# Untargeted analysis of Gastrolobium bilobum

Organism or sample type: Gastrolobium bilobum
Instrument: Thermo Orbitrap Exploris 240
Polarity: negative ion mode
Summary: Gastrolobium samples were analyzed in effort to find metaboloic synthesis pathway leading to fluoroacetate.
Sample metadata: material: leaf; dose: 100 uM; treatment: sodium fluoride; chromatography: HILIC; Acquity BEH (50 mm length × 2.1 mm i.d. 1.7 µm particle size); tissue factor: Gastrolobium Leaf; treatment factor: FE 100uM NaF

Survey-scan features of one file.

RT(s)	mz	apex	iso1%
112	495.1356	1.9e5	33
112	399.0338	8.3e4	-
112	144.9774	3.2e5	-
112	98.9719	2.4e5	-
112	232.7639	5.5e4	-
112	146.9660	1.5e5	-
112	197.9632	1.2e5	-
112	226.8013	7.2e4	-
112	316.8746	6.9e4	-
112	328.0454	5.4e5	15
112	396.0329	1.1e5	-
112	332.9220	2.4e5	-
112	160.0615	1.2e5	-
112	224.8035	9.3e4	-
112	478.8523	6.6e4	-
112	138.8602	1.6e5	-
112	126.9051	8.1e4	-
113	343.0458	1.7e5	-
113	385.1143	6.9e4	-
113	472.8334	5.3e4	-
113	123.9021	9.8e4	-
113	530.8658	6.7e4	-
113	210.8840	5.8e4	-
113	125.8997	5.4e4	-
113	306.9193	1.0e5	-
113	367.9066	8.6e4	-
113	117.0193	7.4e4	-
113	256.9580	6.9e4	-
113	546.8395	5.1e4	-
113	326.9034	3.8e5	-
113	119.0349	2.7e5	-
113	254.9603	8.5e4	-
113	157.0619	3.0e5	-
113	258.9159	3.1e5	-
113	146.9386	2.4e5	-
113	462.8784	1.7e5	-
113	144.9918	9.2e4	-
113	324.9078	5.2e4	-
113	109.0407	5.1e4	-
113	242.0518	5.2e5	-
113	394.8907	4.1e5	12
113	146.0347	7.8e4	-
113	363.9731	6.2e4	-
114	133.0506	3.6e5	-
114	68.9957	2.6e5	-
114	191.0198	1.6e5	-
114	203.0562	1.4e5	-
114	129.0193	1.4e5	-
114	99.0088	1.0e5	-
114	174.9560	1.0e5	-
114	142.8967	8.3e4	-
114	100.9049	6.4e4	-
114	451.0261	6.2e4	-
114	201.0381	6.1e4	-
114	212.9893	5.2e4	-
114	367.0647	5.2e5	17
114	93.0079	5.0e5	-
114	143.0350	3.5e5	-
114	299.9191	2.3e5	-
114	98.9068	2.2e5	-
114	87.0087	1.5e5	-
114	191.0560	1.5e5	-
114	344.9791	1.5e5	-
114	168.9894	1.3e5	-
114	237.0252	1.2e5	-
114	137.0245	7.9e4	-
114	57.9757	7.1e4	-
114	188.8877	6.8e4	-
114	184.8898	5.6e4	-
114	275.9944	5.5e4	-
114	161.0456	5.4e5	-
114	118.9926	4.9e5	-
114	71.0138	3.6e5	-
114	435.0522	2.9e5	21
114	129.9758	2.6e5	-
114	59.0138	2.5e5	-
114	318.9798	2.1e5	-
114	219.0147	2.1e5	-
114	491.1403	1.8e5	-
114	149.0456	1.8e5	-
114	131.0350	1.7e5	-
114	503.0398	1.5e5	-
114	307.0409	9.1e4	-
114	182.0662	6.4e4	-
114	294.9821	6.1e4	-
114	184.9843	6.1e4	-
114	277.0389	5.6e4	-
114	147.0663	5.4e4	-
114	227.0529	5.4e4	-
114	261.0618	5.3e4	-
114	173.0819	5.7e5	11
114	160.0615	5.6e5	-
114	119.0350	5.0e5	8
114	101.0244	3.1e5	-
114	131.0713	2.2e5	-
114	245.0778	1.2e5	-
114	190.8883	1.1e5	-
114	194.9887	9.1e4	-
114	375.0286	8.7e4	-
114	245.0435	8.3e4	-
114	145.0507	7.6e4	-
114	187.8888	6.4e4	-
114	228.0491	5.7e4	-
114	362.9698	6.0e5	-
114	220.0826	3.9e5	-
114	80.9748	3.5e5	-
114	208.0285	2.2e5	-
114	212.9792	2.1e5	-
114	313.1141	2.0e5	-
114	193.0718	1.5e5	-
114	248.0540	1.5e5	-
114	316.0416	1.5e5	-
114	327.0848	7.7e4	-
114	242.9436	5.9e4	-
114	222.0983	2.5e5	-
114	244.9854	1.3e5	-
114	268.1038	1.0e5	-
114	84.9907	8.9e4	-
114	227.0586	8.7e4	-
114	201.1245	8.2e4	-
114	157.0118	5.5e4	-
114	384.0290	5.3e4	-
114	400.9092	1.8e5	-
114	374.9065	8.7e4	-
114	323.0597	8.5e4	-
115	468.8967	1.5e5	-
115	536.8836	1.0e5	-
115	195.0512	6.2e4	-
115	604.8715	5.5e4	-
115	385.9388	1.1e5	-
115	732.8589	8.2e4	-
115	289.9568	5.7e4	-
115	588.8975	5.9e5	12
115	93.0079	4.7e5	-
115	690.8786	2.5e5	-
115	622.8905	1.5e5	-
115	826.8534	1.3e5	-
115	698.8659	6.0e4	-
115	50.3251	5.4e4	-
115	656.8849	4.9e5	15
115	724.8725	3.6e5	-
115	792.8594	2.1e5	-
115	758.8660	1.5e5	61
115	860.8478	9.9e4	-
115	894.8395	7.6e4	-
115	725.3740	7.0e4	-
115	657.3866	5.2e4	-
115	691.3796	7.1e4	-
115	346.1257	1.1e5	-
116	101.0244	2.8e5	-
116	508.1390	5.3e4	-
116	220.0827	3.4e5	13
116	173.0094	1.9e5	-
116	230.9698	1.1e5	-
116	334.0755	9.9e4	-
116	293.1243	7.3e4	-
116	309.1126	8.1e4	-
116	300.9740	5.4e4	-
116	507.1354	1.3e5	-
116	249.9640	1.1e5	-
116	397.0753	7.1e4	-
116	187.1088	7.1e4	-
116	131.0350	2.3e5	-
116	71.0139	1.5e5	-
116	160.0616	1.2e5	-
116	149.0559	8.9e4	-
116	161.0455	5.3e5	9
116	227.0773	5.0e5	13
116	101.0244	4.3e5	-
116	255.0722	3.0e5	-
116	329.0880	2.7e5	15
116	143.0350	2.0e5	-
116	275.0385	1.3e5	-
116	299.0984	2.7e5	-
116	175.0248	2.5e5	-
116	297.1191	2.2e5	-
116	371.1195	1.8e5	19
116	59.0138	1.4e5	-
116	231.0486	1.0e5	-
116	128.0353	9.5e4	-
116	293.0272	9.2e4	-
116	412.1462	8.8e4	-
116	280.1402	5.8e4	-
117	93.0079	4.5e5	-
117	243.0508	9.4e4	-
117	97.0119	9.0e4	-
117	305.0180	8.8e4	-
117	172.0616	8.5e4	-
117	144.0666	8.4e4	-
117	173.0455	8.3e4	-
117	146.0459	7.1e4	-
117	195.0332	6.3e4	-
117	232.9867	5.2e4	-
117	381.1039	5.6e4	-
117	253.0929	5.5e4	-
117	325.1141	1.4e5	-
117	292.9972	5.3e4	-
117	293.0491	2.2e5	-
117	307.0647	1.4e5	-
117	229.0484	2.1e5	-
